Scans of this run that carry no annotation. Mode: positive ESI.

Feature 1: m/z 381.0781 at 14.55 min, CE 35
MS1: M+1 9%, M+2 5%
145.141 / 540, 195.118 / 535, 201.083 / 7143, 211.084 / 1806, 218.934 / 9999, 236.988 / 528, 248.817 / 1614, 259.974 / 1183, 266.306 / 533, 281.183 / 485, 289.913 / 9462, 291.189 / 6606, 309.088 / 1831, 314.771 / 862, 321.126 / 6371, 324.720 / 573, 327.274 / 532, 345.337 / 1122, 352.376 / 1141, 362.287 / 2099, 363.138 / 6088, 367.394 / 3044

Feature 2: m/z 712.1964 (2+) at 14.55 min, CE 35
370.151 / 1396, 541.041 / 9999, 738.695 / 1839, 739.357 / 1586

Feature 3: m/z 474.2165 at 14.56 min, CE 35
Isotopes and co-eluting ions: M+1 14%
163.023 / 1887, 288.883 / 825, 293.939 / 1080, 306.767 / 492, 311.867 / 1795, 324.165 / 787, 325.052 / 9999, 342.965 / 3862, 384.098 / 640, 456.136 / 2280

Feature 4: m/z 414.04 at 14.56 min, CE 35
294.141 / 3142, 324.093 / 9999, 366.002 / 504, 378.064 / 963, 395.253 / 644, 395.980 / 3698

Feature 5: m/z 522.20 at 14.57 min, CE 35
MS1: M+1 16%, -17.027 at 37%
180.013 / 473, 181.061 / 808, 253.030 / 627, 288.944 / 447, 324.952 / 9110, 343.179 / 2697, 401.687 / 2934, 407.305 / 423, 424.322 / 1273, 432.122 / 1761, 485.390 / 690, 486.190 / 1999, 486.806 / 9999, 504.673 / 657

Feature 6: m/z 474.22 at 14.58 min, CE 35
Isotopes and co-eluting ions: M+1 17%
162.869 / 3413, 271.033 / 407, 288.718 / 1545, 293.996 / 1919, 306.813 / 685, 311.784 / 2568, 324.864 / 9999, 342.423 / 1604, 343.056 / 4375, 456.150 / 2258

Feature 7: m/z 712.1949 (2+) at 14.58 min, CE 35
370.314 / 1559, 459.778 / 567, 516.897 / 622, 537.417 / 578, 541.038 / 9999, 541.712 / 477, 567.172 / 690, 603.468 / 566, 693.568 / 418, 739.044 / 3967

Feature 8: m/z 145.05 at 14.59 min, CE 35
98.976 / 1263, 126.888 / 9999

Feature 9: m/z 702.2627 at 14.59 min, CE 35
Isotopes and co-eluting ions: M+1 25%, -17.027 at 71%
265.101 / 2624, 379.177 / 4733, 406.843 / 751, 439.363 / 1831, 451.190 / 2863, 458.703 / 4375, 474.182 / 5117, 482.556 / 1562, 532.265 / 9999, 532.895 / 2824, 541.175 / 4140, 554.469 / 966, 594.627 / 820, 621.810 / 1276, 686.563 / 9169

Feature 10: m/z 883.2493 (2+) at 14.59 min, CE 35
539.786 / 3714, 540.844 / 5094, 601.555 / 7045, 627.413 / 5868, 679.764 / 6137, 690.921 / 6342, 692.148 / 2925, 703.483 / 7616, 824.490 / 7816, 864.261 / 3125, 1414.001 / 7919, 1542.967 / 9999, 1577.439 / 4285, 1684.949 / 2851, 1692.069 / 3163, 1714.127 / 6668, 1732.821 / 2885, 1749.188 / 6194, 1757.711 / 2027, 1758.394 / 2021

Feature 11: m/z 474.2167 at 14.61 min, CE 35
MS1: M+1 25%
162.826 / 2993, 288.879 / 931, 293.840 / 1977, 311.915 / 1950, 324.964 / 9999, 342.391 / 1052, 343.039 / 4316, 362.436 / 693, 455.493 / 526, 456.155 / 1432

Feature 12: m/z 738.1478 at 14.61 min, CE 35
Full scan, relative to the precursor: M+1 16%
253.980 / 560, 389.179 / 808, 396.010 / 9999, 414.191 / 498, 456.051 / 9647, 486.134 / 5019, 540.389 / 537, 558.024 / 4497, 566.041 / 1998, 575.813 / 3508, 576.468 / 1896, 629.247 / 702, 630.513 / 961, 647.631 / 1817, 678.211 / 635, 721.163 / 410

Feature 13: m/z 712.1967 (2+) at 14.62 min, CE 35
289.197 / 409, 369.166 / 439, 370.182 / 1278, 540.924 / 9999, 739.029 / 2954

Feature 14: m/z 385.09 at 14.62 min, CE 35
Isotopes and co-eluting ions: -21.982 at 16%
258.981 / 859, 264.961 / 748, 277.013 / 3637, 295.023 / 8485, 306.768 / 973, 325.106 / 6762, 337.153 / 546, 349.160 / 4604, 367.146 / 9999

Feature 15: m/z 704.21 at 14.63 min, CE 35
362.143 / 588, 533.094 / 9999

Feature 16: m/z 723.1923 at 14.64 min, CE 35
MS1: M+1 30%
381.162 / 3659, 548.972 / 2162, 625.074 / 2990, 695.794 / 8817, 705.953 / 2156, 710.660 / 9999

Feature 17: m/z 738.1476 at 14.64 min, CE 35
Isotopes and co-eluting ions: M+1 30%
294.167 / 1135, 396.128 / 7548, 456.307 / 3772, 486.028 / 3342, 557.906 / 7987, 576.171 / 9999, 719.549 / 1981

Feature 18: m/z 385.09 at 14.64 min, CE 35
258.944 / 742, 265.104 / 735, 276.879 / 2059, 294.907 / 4736, 306.957 / 1252, 324.977 / 5117, 331.062 / 504, 348.993 / 4611, 366.973 / 9999

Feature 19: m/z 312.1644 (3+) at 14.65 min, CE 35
132.048 / 8944, 169.011 / 869, 183.969 / 628, 186.480 / 848, 197.170 / 9999, 213.214 / 4008, 221.512 / 1767, 222.123 / 1925, 224.978 / 415, 270.964 / 953, 277.108 / 459, 293.507 / 1433, 294.168 / 1155, 294.873 / 1699, 300.354 / 1061, 302.827 / 1739

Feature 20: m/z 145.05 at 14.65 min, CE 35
98.904 / 1555, 126.893 / 9999

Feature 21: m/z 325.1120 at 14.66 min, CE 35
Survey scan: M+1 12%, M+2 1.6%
127.107 / 472, 128.004 / 616, 144.966 / 884, 146.041 / 454, 162.840 / 1131, 163.927 / 928, 229.978 / 842, 236.198 / 1846, 241.093 / 698, 248.044 / 1009, 254.083 / 689, 259.879 / 1095, 268.274 / 1980, 269.265 / 3862, 271.918 / 3737, 289.314 / 2496, 289.961 / 9999, 296.140 / 529, 307.957 / 3813

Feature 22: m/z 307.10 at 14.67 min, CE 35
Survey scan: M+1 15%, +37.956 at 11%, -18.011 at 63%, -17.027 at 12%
126.924 / 463, 162.943 / 790, 198.943 / 555, 205.047 / 404, 211.073 / 780, 216.964 / 680, 224.907 / 503, 229.064 / 2145, 231.267 / 489, 240.777 / 546, 243.082 / 1076, 247.136 / 642, 253.042 / 824, 259.067 / 557, 260.991 / 2297, 270.956 / 2062, 277.015 / 532, 279.181 / 773, 289.047 / 9999

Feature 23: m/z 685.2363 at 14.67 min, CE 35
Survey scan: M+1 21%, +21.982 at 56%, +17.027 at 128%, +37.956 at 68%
245.188 / 684, 253.723 / 486, 306.971 / 548, 324.932 / 1861, 343.029 / 5444, 358.413 / 633, 402.676 / 689, 437.250 / 518, 438.245 / 1077, 450.857 / 1500, 467.462 / 975, 469.553 / 680, 486.054 / 906, 486.858 / 968, 536.558 / 2546, 551.435 / 1420, 648.765 / 5063, 667.011 / 9999

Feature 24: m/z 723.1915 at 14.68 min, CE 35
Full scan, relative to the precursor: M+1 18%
308.193 / 1799, 321.301 / 3308, 381.146 / 9999, 500.886 / 2713, 543.069 / 5267, 562.305 / 4977, 579.874 / 5574, 625.245 / 1604, 665.221 / 3731, 687.372 / 4249

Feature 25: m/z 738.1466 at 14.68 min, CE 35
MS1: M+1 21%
324.338 / 1087, 336.152 / 1747, 336.827 / 1027, 394.828 / 429, 396.042 / 7118, 397.032 / 1148, 413.926 / 1003, 437.726 / 488, 456.213 / 5068, 485.960 / 1927, 486.571 / 2124, 510.077 / 594, 527.918 / 701, 535.312 / 1597, 545.936 / 829, 558.059 / 4455, 576.031 / 9999, 619.061 / 478, 629.363 / 433, 648.142 / 1372, 665.421 / 503, 719.328 / 2629, 720.282 / 3567

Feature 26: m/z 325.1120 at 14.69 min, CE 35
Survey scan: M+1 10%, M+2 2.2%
127.072 / 1282, 128.003 / 627, 136.008 / 493, 144.834 / 766, 163.855 / 1178, 212.169 / 463, 212.967 / 766, 217.878 / 992, 230.053 / 540, 234.750 / 521, 248.075 / 809, 259.788 / 849, 262.093 / 414, 268.034 / 597, 269.209 / 9999, 270.127 / 1976, 271.941 / 3061, 289.237 / 778, 290.002 / 9579, 295.202 / 538, 296.105 / 490, 308.236 / 5283

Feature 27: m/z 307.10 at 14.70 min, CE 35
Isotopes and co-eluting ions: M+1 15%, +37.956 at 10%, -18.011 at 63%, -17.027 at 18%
127.017 / 588, 144.951 / 980, 162.942 / 834, 165.001 / 437, 181.071 / 434, 199.033 / 655, 229.060 / 1443, 240.996 / 686, 243.002 / 698, 253.039 / 409, 261.027 / 1163, 270.989 / 2070, 276.942 / 568, 278.984 / 974, 289.109 / 9999

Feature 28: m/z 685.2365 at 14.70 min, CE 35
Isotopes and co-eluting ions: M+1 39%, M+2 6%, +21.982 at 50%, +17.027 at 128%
270.873 / 534, 343.083 / 4289, 438.452 / 814, 450.474 / 1672, 468.365 / 453, 492.901 / 1431, 504.155 / 816, 514.329 / 1567, 521.976 / 1178, 552.449 / 801, 594.765 / 3020, 623.462 / 2164, 647.982 / 476, 666.814 / 9999, 667.425 / 931

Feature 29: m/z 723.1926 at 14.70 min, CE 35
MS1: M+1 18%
303.967 / 1809, 381.079 / 8803, 506.526 / 6669, 552.908 / 4165, 606.287 / 930, 641.574 / 4658, 668.399 / 767, 678.502 / 1402, 686.942 / 676, 690.236 / 1435, 705.485 / 3405, 711.564 / 9999

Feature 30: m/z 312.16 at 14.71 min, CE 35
116.030 / 536, 169.083 / 1169, 197.076 / 9999, 213.091 / 2907, 222.137 / 479, 253.181 / 440, 281.947 / 433, 294.146 / 2340

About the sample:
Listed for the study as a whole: food metagenome, blank sample
Acquired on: LTQ-FT (Thermo Fisher Scientific)
Sample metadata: organism: food metagenome; food: Lactic acid bacteria beverages
Dataset: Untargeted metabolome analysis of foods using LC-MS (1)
